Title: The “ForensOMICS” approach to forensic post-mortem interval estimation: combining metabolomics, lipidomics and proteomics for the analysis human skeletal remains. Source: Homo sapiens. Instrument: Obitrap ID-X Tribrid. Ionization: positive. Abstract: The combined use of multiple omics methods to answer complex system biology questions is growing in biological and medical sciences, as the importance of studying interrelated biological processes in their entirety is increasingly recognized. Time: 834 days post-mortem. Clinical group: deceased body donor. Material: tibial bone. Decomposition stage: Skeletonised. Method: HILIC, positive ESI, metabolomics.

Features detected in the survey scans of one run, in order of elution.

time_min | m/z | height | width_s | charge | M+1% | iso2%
4.50 | 271.1756 | 2.4e5 | 5 | 1 | 14 | -
4.50 | 316.1969 | 1.2e5 | 8 | - | - | -
4.50 | 169.0966 | 8.4e4 | 7 | - | - | -
4.51 | 456.2445 | 7.6e4 | 10 | - | - | -
4.51 | 651.4542 | 7.2e4 | 15 | - | - | -
4.52 | 197.0915 | 2.0e5 | 7 | - | - | -
4.52 | 329.1922 | 1.8e5 | 6 | - | - | -
4.52 | 343.2697 | 1.3e5 | 5 | - | - | -
4.52 | 253.1286 | 8.5e4 | 7 | - | - | -
4.52 | 109.0756 | 7.0e4 | 6 | - | - | -
4.52 | 299.1703 | 6.7e4 | 6 | - | - | -
4.53 | 143.0810 | 1.8e5 | 5 | - | - | -
4.53 | 229.1288 | 1.5e5 | 5 | - | - | -
4.53 | 203.1383 | 1.2e5 | 7 | - | - | -
4.53 | 198.1230 | 1.0e5 | 6 | - | - | -
4.53 | 312.1655 | 9.3e4 | 6 | - | - | -
4.55 | 329.1809 | 2.3e5 | 8 | - | - | -
4.55 | 213.1703 | 1.1e5 | 6 | - | - | -
4.55 | 212.1022 | 9.8e4 | 7 | - | - | -
4.55 | 842.0225 | 6.9e4 | 28 | - | - | -
4.55 | 965.7151 | 6.6e4 | 22 | - | - | -
4.55 | 188.1023 | 6.5e4 | 9 | - | - | -
4.56 | 181.1441 | 2.8e5 | 6 | 1 | 9 | -
4.57 | 114.1021 | 1.8e5 | 5 | - | - | -
4.57 | 209.1278 | 6.3e4 | 7 | - | - | -
4.57 | 215.1859 | 6.3e4 | 5 | - | - | -
4.58 | 195.1598 | 1.4e5 | 6 | - | - | -
4.58 | 611.0515 | 8.4e4 | 16 | - | - | -
4.58 | 441.2450 | 8.1e4 | 6 | - | - | -
4.58 | 190.0968 | 7.5e4 | 5 | - | - | -
4.58 | 464.2984 | 7.4e4 | 5 | - | - | -
4.59 | 778.0436 | 2.1e5 | 8 | 1 | 16 | -
4.59 | 533.7162 | 1.7e5 | 8 | - | - | -
4.59 | 400.2184 | 1.6e5 | 14 | - | - | -
4.59 | 351.1633 | 1.6e5 | 10 | - | - | -
4.59 | 168.0649 | 1.4e5 | 5 | - | - | -
4.59 | 607.0934 | 1.3e5 | 5 | - | - | -
4.59 | 583.0737 | 1.2e5 | 5 | - | - | -
4.59 | 397.2074 | 1.1e5 | 14 | - | - | -
4.59 | 523.6685 | 1.0e5 | 6 | - | - | -
4.59 | 815.0756 | 9.6e4 | 3 | - | - | -
4.59 | 636.4445 | 9.3e4 | 9 | - | - | -
4.59 | 284.1705 | 7.8e4 | 10 | - | - | -
4.59 | 710.4465 | 6.7e4 | 13 | - | - | -
4.59 | 582.3696 | 6.5e4 | 20 | - | - | -
4.59 | 354.1765 | 6.3e4 | 5 | - | - | -
4.59 | 201.1227 | 6.3e4 | 5 | - | - | -
4.60 | 374.2031 | 6.5e4 | 3 | - | - | -
4.61 | 244.1284 | 2.3e5 | 6 | 1 | 8 | -
4.61 | 312.1545 | 1.5e5 | 8 | - | - | -
4.61 | 665.9191 | 1.5e5 | 29 | 2 | 56 | -
4.61 | 118.1222 | 1.5e5 | 5 | - | - | -
4.61 | 880.1109 | 1.4e5 | 8 | - | - | -
4.61 | 771.0489 | 1.3e5 | 6 | - | - | -
4.61 | 721.5047 | 1.3e5 | 8 | 1 | 43 | -
4.61 | 568.7329 | 1.2e5 | 6 | - | - | -
4.61 | 775.4823 | 1.2e5 | 9 | - | - | -
4.61 | 249.1226 | 9.8e4 | 6 | - | - | -
4.61 | 626.0614 | 9.6e4 | 2 | - | - | -
4.61 | 383.1920 | 9.0e4 | 9 | - | - | -
4.61 | 376.1589 | 7.6e4 | 6 | - | - | -
4.61 | 499.2866 | 7.4e4 | 7 | - | - | -
4.61 | 572.9318 | 7.0e4 | 12 | - | - | -
4.61 | 314.1565 | 6.5e4 | 5 | - | - | -
4.61 | 167.1174 | 6.4e4 | 6 | - | - | -
4.62 | 422.2007 | 1.6e5 | 9 | 1 | 23 | -
4.62 | 281.1215 | 8.8e4 | 6 | - | - | -
4.65 | 248.0998 | 6.8e4 | 4 | - | - | -
4.66 | 173.4599 | 2.8e5 | 2 | - | - | -
4.66 | 151.0861 | 2.7e5 | 5 | - | - | -
4.66 | 170.1282 | 1.6e5 | 6 | - | - | -
4.66 | 778.5454 | 1.3e5 | 11 | - | - | -
4.66 | 159.0759 | 1.2e5 | 8 | - | - | -
4.66 | 307.1368 | 1.1e5 | 9 | - | - | -
4.66 | 121.0756 | 1.0e5 | 5 | - | - | -
4.66 | 181.0966 | 9.8e4 | 6 | - | - | -
4.66 | 292.1745 | 8.4e4 | 8 | - | - | -
4.66 | 158.1170 | 7.7e4 | 6 | - | - | -
4.67 | 284.1596 | 1.2e5 | 9 | - | - | -
4.67 | 585.3339 | 1.0e5 | 7 | - | - | -
4.67 | 280.1262 | 9.5e4 | 6 | - | - | -
4.67 | 258.1440 | 6.8e4 | 6 | - | - | -
4.67 | 419.1896 | 6.5e4 | 6 | - | - | -
4.69 | 254.0530 | 1.7e5 | 5 | - | - | -
4.69 | 110.0709 | 1.5e5 | 5 | - | - | -
4.69 | 244.2012 | 1.0e5 | 6 | - | - | -
4.69 | 356.1640 | 9.6e4 | 6 | - | - | -
4.69 | 165.1017 | 9.0e4 | 12 | - | - | -
4.69 | 924.1377 | 8.9e4 | 3 | - | - | -
4.69 | 761.5370 | 7.6e4 | 3 | - | - | -
4.69 | 505.2395 | 7.2e4 | 3 | - | - | -
4.69 | 413.2139 | 7.0e4 | 3 | - | - | -
4.69 | 114.0545 | 6.9e4 | 7 | - | - | -
4.72 | 712.5060 | 2.8e5 | 2 | - | - | -
4.72 | 201.1339 | 2.7e5 | 10 | - | - | -
4.72 | 363.1652 | 2.6e5 | 6 | 1 | 16 | -
4.72 | 548.7262 | 2.6e5 | 2 | 3 | 51 | -
4.72 | 821.5676 | 2.4e5 | 2 | - | - | -
4.72 | 522.9998 | 2.4e5 | 4 | 3 | 56 | -
4.72 | 577.7424 | 2.3e5 | 2 | 3 | 105 | -
4.72 | 709.9452 | 2.2e5 | 4 | - | - | -
4.72 | 365.1428 | 2.2e5 | 5 | - | - | -
4.72 | 800.0566 | 2.2e5 | 4 | - | - | -
4.72 | 602.4409 | 2.0e5 | 2 | - | - | -
4.72 | 538.0092 | 1.9e5 | 3 | - | - | -
4.72 | 879.6095 | 1.8e5 | 5 | 1 | 42 | -
4.72 | 731.9578 | 1.8e5 | 2 | - | - | -
4.72 | 112.0818 | 1.8e5 | 9 | - | - | -
4.72 | 356.1921 | 1.7e5 | 6 | - | - | -
4.72 | 533.3391 | 1.7e5 | 2 | - | - | -
4.72 | 127.0862 | 1.6e5 | 6 | - | - | -
4.72 | 339.1656 | 1.5e5 | 20 | - | - | -
4.72 | 596.5078 | 1.5e5 | 4 | - | - | -
4.72 | 582.0352 | 1.4e5 | 4 | - | - | -
4.72 | 292.1262 | 1.4e5 | 8 | - | - | -
4.72 | 378.2132 | 1.4e5 | 3 | - | - | -
4.72 | 170.0918 | 1.3e5 | 9 | - | - | -
4.72 | 553.7233 | 1.3e5 | 5 | - | - | -
4.72 | 593.0865 | 1.3e5 | 2 | - | - | -
4.72 | 597.7494 | 1.2e5 | 4 | 3 | 73 | -
4.72 | 378.1746 | 1.1e5 | 8 | - | - | -
4.72 | 512.4143 | 1.1e5 | 2 | - | - | -
4.72 | 775.9839 | 1.1e5 | 12 | - | - | -
4.72 | 171.0759 | 1.1e5 | 7 | - | - | -
4.72 | 343.1606 | 1.1e5 | 7 | - | - | -
4.72 | 445.2874 | 1.0e5 | 11 | - | - | -
4.72 | 211.1183 | 9.7e4 | 5 | - | - | -
4.72 | 456.1845 | 9.2e4 | 6 | - | - | -
4.72 | 424.3628 | 9.2e4 | 8 | - | - | -
4.72 | 337.1482 | 9.1e4 | 11 | - | - | -
4.72 | 436.3986 | 8.8e4 | 3 | - | - | -
4.72 | 612.4249 | 8.5e4 | 7 | - | - | -
4.72 | 863.5347 | 8.5e4 | 4 | - | - | -
4.72 | 464.2982 | 8.4e4 | 4 | 3 | 70 | -
4.72 | 141.1017 | 8.4e4 | 6 | - | - | -
4.72 | 555.8536 | 8.3e4 | 6 | - | - | -
4.72 | 379.1606 | 8.2e4 | 16 | - | - | -
4.72 | 131.0810 | 8.1e4 | 6 | - | - | -
4.72 | 475.2268 | 8.0e4 | 5 | - | - | -
4.72 | 365.1812 | 7.9e4 | 7 | - | - | -
4.72 | 844.5831 | 7.9e4 | 5 | - | - | -
4.72 | 519.3751 | 7.4e4 | 3 | - | - | -
4.72 | 254.1491 | 7.1e4 | 3 | - | - | -
4.72 | 784.4874 | 6.9e4 | 3 | - | - | -
4.72 | 282.1438 | 6.8e4 | 8 | - | - | -
4.72 | 602.9425 | 6.5e4 | 3 | - | - | -
4.72 | 196.1075 | 6.4e4 | 4 | - | - | -
4.75 | 194.0667 | 8.1e4 | 6 | - | - | -
4.76 | 226.1179 | 2.2e5 | 8 | - | - | -
4.76 | 316.1969 | 1.2e5 | 6 | - | - | -
4.76 | 112.0900 | 1.0e5 | 10 | - | - | -
4.76 | 329.1921 | 1.0e5 | 7 | - | - | -
4.76 | 309.0951 | 8.7e4 | 6 | - | - | -
4.76 | 493.2472 | 7.7e4 | 6 | - | - | -
4.77 | 183.0758 | 2.3e5 | 6 | - | - | -
4.77 | 156.0762 | 7.4e4 | 12 | - | - | -
4.78 | 271.1392 | 3.2e5 | 8 | 1 | 11 | -
4.78 | 243.1443 | 8.3e4 | 5 | - | - | -
4.79 | 492.2442 | 3.2e5 | 6 | - | - | -
4.82 | 226.0678 | 2.9e5 | 4 | - | - | -
4.82 | 129.0846 | 2.6e5 | 2 | - | - | -
4.82 | 173.4599 | 2.5e5 | 2 | - | - | -
4.82 | 266.1103 | 2.0e5 | 10 | 1 | 13 | -
4.82 | 119.0599 | 1.5e5 | 6 | - | - | -
4.82 | 113.0835 | 1.4e5 | 8 | - | - | -
4.82 | 344.1922 | 1.2e5 | 6 | - | - | -
4.82 | 429.2447 | 7.9e4 | 7 | - | - | -
4.83 | 468.2443 | 8.7e4 | 10 | - | - | -
4.83 | 295.1368 | 7.9e4 | 6 | - | - | -
4.85 | 351.1632 | 3.1e5 | 7 | 1 | 14 | -
4.85 | 245.1599 | 1.8e5 | 8 | - | - | -
4.86 | 311.1703 | 2.0e5 | 7 | 1 | 13 | -
4.87 | 111.0548 | 1.4e5 | 6 | - | - | -
4.87 | 105.0654 | 9.6e4 | 7 | - | - | -
4.88 | 312.1544 | 2.5e5 | 7 | - | - | -
4.88 | 552.3506 | 2.2e5 | 2 | - | - | -
4.88 | 129.0783 | 2.0e5 | 4 | - | - | -
4.88 | 300.2012 | 1.9e5 | 20 | - | - | -
4.88 | 241.1287 | 1.7e5 | 9 | - | - | -
4.88 | 256.1284 | 1.3e5 | 12 | - | - | -
4.88 | 453.7832 | 1.1e5 | 3 | - | - | -
4.88 | 279.1582 | 1.1e5 | 3 | - | - | -
4.88 | 512.8204 | 9.6e4 | 6 | - | - | -
4.88 | 284.2069 | 9.6e4 | 5 | - | - | -
4.88 | 157.0966 | 9.5e4 | 4 | - | - | -
4.88 | 208.1324 | 8.6e4 | 6 | - | - | -
4.88 | 464.4297 | 8.5e4 | 5 | - | - | -
4.88 | 695.3015 | 8.2e4 | 6 | - | - | -
4.88 | 198.1229 | 7.9e4 | 2 | - | - | -
4.88 | 330.1650 | 6.8e4 | 11 | - | - | -
4.91 | 314.1564 | 1.8e5 | 6 | - | - | -
4.92 | 792.5611 | 3.0e5 | 2 | - | - | -
4.92 | 709.4436 | 3.0e5 | 2 | - | - | -
4.92 | 326.3772 | 3.0e5 | 2 | 1 | 26 | -
4.92 | 252.0947 | 2.8e5 | 6 | - | - | -
4.92 | 493.6492 | 2.5e5 | 2 | - | - | -
4.92 | 256.1536 | 2.5e5 | 6 | - | - | -
4.92 | 212.1023 | 2.5e5 | 8 | - | - | -
4.92 | 199.1071 | 2.2e5 | 5 | - | - | -
4.92 | 279.1695 | 2.2e5 | 7 | - | - | -
4.92 | 482.4041 | 1.7e5 | 2 | - | - | -
4.92 | 245.1852 | 1.7e5 | 12 | - | - | -
4.92 | 821.5684 | 1.7e5 | 2 | 2 | 103 | -
4.92 | 592.4180 | 1.6e5 | 5 | - | - | -
4.92 | 775.9838 | 1.6e5 | 2 | - | - | -
4.92 | 442.2289 | 1.6e5 | 11 | - | - | -
4.92 | 230.1128 | 1.5e5 | 5 | - | - | -
4.92 | 905.6937 | 1.5e5 | 3 | 1 | 31 | -
4.92 | 778.5454 | 1.4e5 | 2 | - | - | -
4.92 | 788.6069 | 1.4e5 | 2 | - | - | -
4.92 | 819.5090 | 1.4e5 | 2 | - | - | -
4.92 | 469.3597 | 1.2e5 | 2 | - | - | -
4.92 | 496.4197 | 1.2e5 | 2 | - | - | -
4.92 | 611.3867 | 1.2e5 | 3 | - | - | -
4.92 | 923.6363 | 1.2e5 | 2 | - | - | -
4.92 | 964.7115 | 1.1e5 | 4 | - | - | -
4.92 | 568.4766 | 1.1e5 | 2 | - | - | -
4.92 | 773.6157 | 1.1e5 | 2 | - | - | -
4.92 | 800.5590 | 1.0e5 | 2 | - | - | -
4.92 | 426.2342 | 9.9e4 | 6 | - | - | -
4.92 | 553.0190 | 9.6e4 | 9 | - | - | -
4.92 | 213.0863 | 9.5e4 | 6 | - | - | -
4.92 | 680.4773 | 9.3e4 | 5 | - | - | -
4.92 | 238.1430 | 9.2e4 | 5 | - | - | -
4.92 | 452.3936 | 9.2e4 | 3 | - | - | -
4.92 | 582.3692 | 8.6e4 | 4 | - | - | -
4.92 | 668.9817 | 8.6e4 | 4 | - | - | -
4.92 | 732.4592 | 7.9e4 | 12 | - | - | -
4.92 | 167.0810 | 7.7e4 | 4 | - | - | -
4.92 | 688.4330 | 7.6e4 | 4 | - | - | -
4.92 | 887.6059 | 7.5e4 | 3 | 2 | 99 | -
4.92 | 614.4819 | 7.4e4 | 6 | - | - | -
4.92 | 274.1641 | 7.3e4 | 5 | - | - | -
4.92 | 359.1555 | 6.9e4 | 8 | - | - | -
4.92 | 784.4878 | 6.9e4 | 5 | - | - | -
4.92 | 637.1128 | 6.7e4 | 8 | - | - | -
4.92 | 464.6328 | 6.7e4 | 9 | - | - | -
4.92 | 467.8020 | 6.6e4 | 4 | - | - | -
4.92 | 624.9554 | 6.4e4 | 9 | - | - | -
4.92 | 345.2307 | 6.4e4 | 5 | - | - | -
4.92 | 798.4997 | 6.3e4 | 20 | - | - | -
4.93 | 228.0972 | 3.1e5 | 7 | 1 | 11 | -
4.94 | 245.1237 | 1.5e5 | 10 | - | - | -
4.95 | 290.1815 | 8.2e4 | 5 | - | - | -
4.95 | 218.1380 | 7.7e4 | 7 | - | - | -
4.96 | 136.0865 | 2.2e5 | 6 | - | - | -
4.96 | 104.1066 | 1.8e5 | 5 | - | - | -
4.96 | 389.1021 | 1.7e5 | 4 | - | - | -
4.96 | 242.1161 | 1.6e5 | 5 | - | - | -
4.96 | 572.1572 | 1.6e5 | 4 | - | - | -
4.96 | 174.1232 | 1.3e5 | 7 | - | - | -
4.96 | 287.1626 | 1.2e5 | 5 | - | - | -
4.96 | 200.1024 | 1.0e5 | 8 | - | - | -
4.96 | 139.0861 | 1.0e5 | 7 | - | - | -
4.96 | 330.1761 | 9.7e4 | 6 | - | - | -
4.96 | 185.0914 | 9.1e4 | 8 | - | - | -
4.96 | 352.1586 | 8.7e4 | 8 | - | - | -
4.96 | 110.0709 | 8.7e4 | 5 | - | - | -
4.96 | 201.1228 | 6.7e4 | 5 | - | - | -
4.96 | 653.4117 | 6.6e4 | 5 | - | - | -
4.96 | 534.2193 | 6.5e4 | 7 | - | - | -
4.97 | 222.0190 | 7.1e4 | 6 | - | - | -
4.99 | 131.0811 | 1.4e5 | 8 | - | - | -
4.99 | 385.1714 | 1.1e5 | 10 | - | - | -
4.99 | 269.1600 | 9.4e4 | 7 | - | - | -
5.01 | 206.0918 | 7.2e4 | 5 | - | - | -
5.03 | 143.1174 | 2.5e5 | 6 | - | - | -
5.03 | 285.1549 | 1.2e5 | 9 | - | - | -
5.03 | 355.2083 | 1.1e5 | 8 | - | - | -
5.03 | 292.1259 | 7.9e4 | 11 | - | - | -
5.04 | 297.1548 | 2.0e5 | 7 | 1 | 20 | -
5.04 | 319.1368 | 1.2e5 | 7 | - | - | -
5.04 | 328.1968 | 9.1e4 | 9 | - | - | -
5.04 | 342.2127 | 7.2e4 | 8 | - | - | -
5.04 | 330.2127 | 7.0e4 | 6 | - | - | -
5.05 | 270.1440 | 3.0e5 | 11 | - | - | -
5.05 | 422.2007 | 8.1e4 | 9 | - | - | -
5.05 | 307.1369 | 7.8e4 | 6 | - | - | -
5.06 | 179.1173 | 3.6e5 | 6 | 1 | 15 | -
5.06 | 449.2113 | 1.3e5 | 7 | - | - | -
5.08 | 427.2292 | 1.9e5 | 8 | 1 | 20 | -
5.08 | 152.0813 | 6.6e4 | 7 | - | - | -
5.10 | 456.2083 | 3.1e5 | 6 | 1 | 26 | -
5.10 | 514.2260 | 3.0e5 | 7 | 1 | 28 | -
5.10 | 400.2184 | 1.2e5 | 9 | - | - | -
5.10 | 475.2177 | 1.1e5 | 7 | - | - | -
5.10 | 501.2658 | 8.8e4 | 5 | - | - | -
5.10 | 383.1922 | 7.1e4 | 9 | - | - | -
5.10 | 538.2974 | 6.8e4 | 7 | - | - | -
5.10 | 722.5086 | 6.3e4 | 11 | - | - | -
5.11 | 283.1392 | 9.2e4 | 11 | - | - | -
5.12 | 341.1813 | 1.5e5 | 7 | - | - | -
5.12 | 159.0272 | 1.3e5 | 5 | - | - | -
5.14 | 267.1443 | 1.5e5 | 13 | 1 | 17 | -
5.14 | 185.1391 | 9.6e4 | 7 | - | - | -
5.14 | 363.1634 | 7.7e4 | 9 | - | - | -
5.14 | 180.1013 | 6.9e4 | 7 | - | - | -
5.15 | 364.1586 | 7.4e4 | 10 | - | - | -
5.18 | 325.1497 | 1.0e5 | 10 | - | - | -
5.19 | 734.5217 | 1.7e5 | 13 | 1 | 35 | -
5.19 | 278.1103 | 9.0e4 | 6 | - | - | -
5.21 | 253.1288 | 1.9e5 | 6 | - | - | -
5.21 | 756.5324 | 1.3e5 | 14 | - | - | -
5.21 | 222.1231 | 1.2e5 | 6 | - | - | -
5.21 | 596.7110 | 1.1e5 | 3 | 3 | 64 | -
5.21 | 115.0862 | 1.1e5 | 7 | - | - | -
5.21 | 173.4595 | 1.1e5 | 6 | - | - | -
5.21 | 401.2615 | 8.9e4 | 11 | - | - | -
5.21 | 267.1121 | 8.3e4 | 9 | - | - | -
5.21 | 305.1562 | 8.0e4 | 7 | - | - | -
5.21 | 342.2129 | 8.0e4 | 6 | - | - | -
5.21 | 309.0952 | 7.4e4 | 6 | - | - | -
5.22 | 174.1232 | 2.8e5 | 6 | - | - | -
5.22 | 254.1129 | 1.2e5 | 7 | - | - | -
5.22 | 112.0502 | 1.0e5 | 7 | - | - | -
5.22 | 329.1923 | 9.0e4 | 6 | - | - | -
5.22 | 172.1076 | 6.9e4 | 8 | - | - | -
5.24 | 173.4618 | 1.4e5 | 2 | - | - | -
5.24 | 901.6232 | 1.2e5 | 6 | - | - | -
5.24 | 344.1924 | 1.1e5 | 6 | - | - | -
5.24 | 316.1971 | 6.9e4 | 6 | - | - | -
5.24 | 627.1000 | 6.6e4 | 3 | 3 | 81 | -
5.24 | 569.0677 | 6.3e4 | 3 | - | - | -
5.25 | 384.1988 | 9.9e4 | 5 | - | - | -
5.26 | 548.3921 | 2.5e5 | 9 | - | - | -
5.26 | 493.9840 | 1.7e5 | 5 | - | - | -
5.26 | 563.7362 | 1.7e5 | 2 | - | - | -
5.26 | 841.5209 | 1.1e5 | 6 | - | - | -
5.26 | 467.3003 | 1.1e5 | 7 | - | - | -
5.26 | 136.0477 | 8.8e4 | 7 | - | - | -
5.26 | 227.1247 | 7.7e4 | 3 | - | - | -
5.26 | 366.1748 | 7.3e4 | 7 | - | - | -
5.26 | 550.9196 | 7.2e4 | 4 | - | - | -
5.26 | 754.4725 | 6.8e4 | 17 | - | - | -
5.28 | 553.7236 | 1.1e5 | 27 | - | - | -
5.28 | 151.0862 | 8.8e4 | 7 | - | - | -
5.31 | 214.1180 | 2.2e5 | 7 | - | - | -
5.31 | 592.4180 | 1.8e5 | 10 | - | - | -
5.31 | 596.3762 | 1.2e5 | 11 | - | - | -
5.31 | 197.0915 | 1.2e5 | 6 | - | - | -
5.31 | 226.0792 | 1.1e5 | 7 | - | - | -
5.31 | 173.0916 | 1.1e5 | 5 | - | - | -
5.31 | 236.0999 | 1.1e5 | 6 | - | - | -
5.31 | 390.1747 | 7.3e4 | 9 | - | - | -
5.31 | 713.0082 | 6.4e4 | 23 | - | - | -
5.32 | 380.1926 | 8.0e4 | 7 | - | - | -
5.33 | 397.1712 | 9.6e4 | 7 | - | - | -
5.34 | 110.0596 | 1.2e5 | 7 | - | - | -
5.36 | 286.1865 | 1.1e5 | 9 | - | - | -
5.36 | 128.0814 | 1.1e5 | 12 | - | - | -
5.36 | 636.4443 | 9.0e4 | 5 | - | - | -
5.39 | 121.0643 | 2.9e5 | 5 | 1 | 12 | -
5.39 | 315.1654 | 9.5e4 | 9 | - | - | -
5.40 | 201.1340 | 2.0e5 | 5 | - | - | -
5.40 | 298.1388 | 1.6e5 | 8 | - | - | -
5.40 | 337.1474 | 1.5e5 | 6 | - | - | -
5.40 | 323.1318 | 1.1e5 | 8 | - | - | -
5.40 | 198.0867 | 8.0e4 | 7 | - | - | -
5.40 | 378.1766 | 7.8e4 | 8 | - | - | -
5.42 | 382.2082 | 7.0e4 | 6 | - | - | -
5.42 | 185.1391 | 6.7e4 | 6 | - | - | -
5.43 | 581.7012 | 1.5e5 | 2 | - | - | -
5.43 | 902.1245 | 1.5e5 | 4 | - | - | -
5.43 | 555.8543 | 8.9e4 | 5 | - | - | -
5.43 | 793.0623 | 8.2e4 | 16 | - | - | -
5.43 | 729.5907 | 8.2e4 | 4 | - | - | -
5.43 | 401.2139 | 8.0e4 | 8 | - | - | -
5.43 | 887.6073 | 7.7e4 | 6 | - | - | -
5.43 | 301.1497 | 7.1e4 | 7 | - | - | -
5.45 | 250.1641 | 7.7e4 | 5 | - | - | -
5.46 | 105.1036 | 9.4e4 | 5 | - | - | -
5.47 | 429.2449 | 1.1e5 | 6 | - | - | -
5.47 | 173.4588 | 1.1e5 | 5 | - | - | -
5.47 | 636.7787 | 8.6e4 | 9 | - | - | -
5.49 | 364.1586 | 3.5e5 | 7 | 1 | 18 | -
5.49 | 426.2343 | 2.4e5 | 6 | 1 | 11 | -
5.49 | 342.1766 | 2.2e5 | 7 | 1 | 21 | -
5.49 | 104.1107 | 2.0e5 | 6 | - | - | -
5.49 | 448.2161 | 1.7e5 | 7 | - | - | -
5.49 | 286.2229 | 1.5e5 | 8 | - | - | -
5.49 | 156.1126 | 1.3e5 | 8 | - | - | -
5.49 | 338.1427 | 1.1e5 | 6 | - | - | -
5.49 | 343.1606 | 8.3e4 | 9 | - | - | -
5.52 | 173.4591 | 1.8e5 | 7 | - | - | -
5.52 | 325.1498 | 1.3e5 | 8 | - | - | -
5.52 | 299.1341 | 9.6e4 | 9 | - | - | -
5.52 | 387.2348 | 7.8e4 | 6 | - | - | -
5.55 | 146.0807 | 3.3e5 | 6 | - | - | -
5.55 | 171.1235 | 2.5e5 | 5 | - | - | -
5.55 | 367.1973 | 1.7e5 | 8 | 1 | 22 | -
5.55 | 173.4616 | 9.3e4 | 10 | - | - | -
5.55 | 297.1548 | 7.4e4 | 12 | - | - | -
5.55 | 182.0530 | 7.1e4 | 6 | - | - | -
5.55 | 485.2711 | 7.1e4 | 8 | - | - | -
5.56 | 160.1076 | 6.9e4 | 15 | - | - | -
5.57 | 425.2501 | 8.3e4 | 5 | - | - | -
5.59 | 309.1161 | 2.3e5 | 6 | - | - | -
5.59 | 110.0709 | 1.4e5 | 6 | - | - | -
5.59 | 287.1341 | 6.3e4 | 6 | - | - | -
5.60 | 270.1076 | 1.1e5 | 6 | - | - | -
